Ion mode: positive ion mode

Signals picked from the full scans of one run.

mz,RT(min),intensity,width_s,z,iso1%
353.248,11.62,5.7e2,6,1,23
537.264,11.62,4.5e2,6,1,34
261.211,11.62,1.2e2,7,1,29
579.239,11.64,1.2e2,8,-,-
337.257,11.69,2.1e2,9,1,27
597.259,11.69,1.5e2,9,1,30
279.221,11.72,2.8e2,9,1,29
522.249,11.76,1.5e2,6,1,30
496.304,11.87,1.4e2,6,-,-
489.224,11.90,8.1e1,6,-,-
335.241,11.93,1.9e2,8,1,31
433.208,11.93,9.0e1,9,-,-
401.265,12.07,1.2e2,4,1,25
357.241,12.08,9.1e1,6,1,32
454.260,12.13,6.5e2,5,1,24
277.168,12.16,1.3e2,4,-,-
496.301,12.19,1.9e3,5,1,33
480.276,12.21,8.6e1,7,1,36
522.317,12.26,9.0e2,6,1,32
480.268,12.49,8.8e1,5,-,-
522.317,12.55,4.8e2,6,1,31
337.256,12.90,3.9e2,12,1,24
531.234,12.90,1.0e2,10,-,-
509.252,12.93,1.2e2,9,1,32
337.257,13.22,3.0e2,12,1,28
417.215,13.23,1.3e2,12,1,26
457.201,13.24,9.2e1,9,-,-
336.309,13.45,1.0e2,5,-,-
466.234,13.49,1.7e2,13,-,-
506.223,13.50,1.4e2,12,-,-
290.595,13.50,8.5e1,12,-,-
541.150,13.51,1.3e2,11,-,-
311.238,13.52,1.4e3,15,-,-
505.218,13.52,4.8e2,15,-,-
465.229,13.53,6.5e2,14,-,-
1021.362,13.53,1.3e2,11,1,57
965.449,13.54,4.6e2,11,1,54
302.966,13.54,1.3e2,15,-,-
447.221,13.55,4.9e2,14,1,24
312.246,13.55,3.9e2,14,-,-
483.240,13.55,2.5e2,14,1,27
987.426,13.55,1.6e2,8,1,49
270.086,13.55,1.2e2,8,2,27
511.191,13.56,8.7e1,11,-,-
336.307,13.56,8.4e1,5,-,-
270.084,13.56,1.1e2,8,2,29
336.312,13.56,8.6e1,6,-,-
539.152,13.57,2.5e2,16,-,-
540.154,13.60,8.5e1,18,-,-
541.147,13.63,8.1e1,6,1,28
336.310,13.72,1.7e2,8,-,-
524.336,13.80,9.6e1,4,-,-
352.303,14.12,2.5e2,5,1,22
280.226,14.14,2.0e2,5,-,-
374.282,14.14,9.9e1,4,1,31
279.216,14.16,7.9e2,5,-,-
335.135,14.16,3.2e2,5,1,23
531.368,14.21,1.6e2,8,-,-
733.391,14.21,1.4e2,8,-,-
466.237,14.40,8.0e1,4,-,-
311.244,14.54,1.8e2,18,-,-
541.150,14.55,8.2e1,11,-,-
447.221,14.56,5.1e2,23,-,-
466.234,14.57,1.5e2,22,-,-
505.218,14.58,2.9e2,24,-,-
539.151,14.60,1.6e2,15,-,-
270.085,14.60,1.1e2,23,-,-
448.226,14.60,1.4e2,22,-,-
506.226,14.60,8.1e1,3,-,-
256.254,14.62,3.8e2,5,-,-
465.229,14.63,5.2e2,23,-,-
637.254,14.66,1.2e3,3,-,-
659.235,14.66,3.1e2,4,1,36
654.284,14.66,1.9e2,3,1,42
737.310,14.66,1.2e2,3,-,-
639.266,14.67,1.2e2,4,-,-
539.158,14.72,1.1e2,9,-,-
541.158,14.75,1.2e2,15,-,-
467.245,14.87,9.8e1,20,-,-
282.268,14.87,2.9e2,4,1,20
313.257,14.88,3.8e2,30,1,25
541.167,14.95,1.3e2,19,-,-
541.162,14.96,1.4e2,5,-,-
354.318,14.97,1.7e2,7,-,-
376.295,14.98,2.1e2,7,-,-
336.311,14.98,1.2e2,7,-,-
508.237,14.98,9.3e1,13,-,-
337.151,14.99,2.5e2,4,1,23
314.262,15.00,8.4e1,5,-,-
508.235,15.06,1.0e2,19,-,-
308.280,15.09,1.2e2,3,-,-
507.232,15.10,3.6e2,33,-,-
243.878,15.11,8.5e1,33,-,-
143.962,15.15,1.2e2,40,-,-
111.019,15.15,8.0e2,58,-,-
140.996,15.15,8.4e1,13,-,-
100.512,15.18,2.2e2,46,-,-
141.983,15.18,1.1e2,23,-,-
113.018,15.18,1.0e2,38,-,-
184.983,15.20,1.3e2,25,-,-
